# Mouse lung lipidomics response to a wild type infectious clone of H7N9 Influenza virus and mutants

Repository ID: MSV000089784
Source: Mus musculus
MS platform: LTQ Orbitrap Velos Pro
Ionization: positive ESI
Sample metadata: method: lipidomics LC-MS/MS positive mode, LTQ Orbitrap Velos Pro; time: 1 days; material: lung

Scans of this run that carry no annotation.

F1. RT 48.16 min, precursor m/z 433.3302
strong (>30%): 98.9841 149.0230 363.0234
medium (5-30%): 345.0133 361.0255 210.9495 208.9527 151.0414 343.0142 149.0448

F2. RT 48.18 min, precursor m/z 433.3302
strong (>30%): 289.0861 275.0572 344.9830 141.0663 127.0874 320.8620 322.9045 343.0053
medium (5-30%): 307.1326 293.1291

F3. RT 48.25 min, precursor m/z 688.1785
strong (>30%): 373.0470 371.0447 547.4907 357.0446 372.0796 355.0893
medium (5-30%): 356.1243 670.7205
weak (<5%): 671.5979 669.7119

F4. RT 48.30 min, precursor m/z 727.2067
strong (>30%): 667.5413 668.5160 682.5172 629.6367
medium (5-30%): 543.4823 709.6310 664.5332 544.4302 669.5157 681.6331

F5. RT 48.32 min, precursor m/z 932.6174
strong (>30%): 627.6174
medium (5-30%): 286.9363 287.9634
weak (<5%): 341.3257 914.6832 668.7219 887.6212 648.4716 647.3530

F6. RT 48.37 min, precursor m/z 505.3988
strong (>30%): 487.5217 460.4256 488.4895
medium (5-30%): 459.4006 445.4463 417.4301 416.3139 463.1786 275.0529 447.4983

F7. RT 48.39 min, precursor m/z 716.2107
strong (>30%): 575.6156 373.1505 698.7725 183.9939 371.1168
medium (5-30%): 355.0589 573.4773 372.1780 656.7531 356.0935

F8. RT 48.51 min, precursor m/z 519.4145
strong (>30%): 501.3255 474.2999
medium (5-30%): 504.0414 502.3893 461.3472 459.3979 503.1798 413.2014 445.2470 473.4781

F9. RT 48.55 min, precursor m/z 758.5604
strong (>30%): 183.9907
medium (5-30%): 184.9757 503.0984 280.9968 429.1177 185.9888
weak (<5%): 740.6230 699.5907 504.1974 340.9716

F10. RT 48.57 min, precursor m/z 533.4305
strong (>30%): 515.4582 488.4214 475.5258 516.4830
medium (5-30%): 473.5745 474.8236 477.5091 432.2876 470.4161 339.1157

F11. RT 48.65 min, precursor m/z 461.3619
strong (>30%): 289.0848 303.1302 141.0719 155.1425 321.1660 307.1974
medium (5-30%): 99.0967 85.0979 148.9395 443.3589

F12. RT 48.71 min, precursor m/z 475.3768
strong (>30%): 289.0760 317.0992 141.0696 303.1749 155.0638 307.1688 169.0829
medium (5-30%): 85.1068 113.0748 321.1968
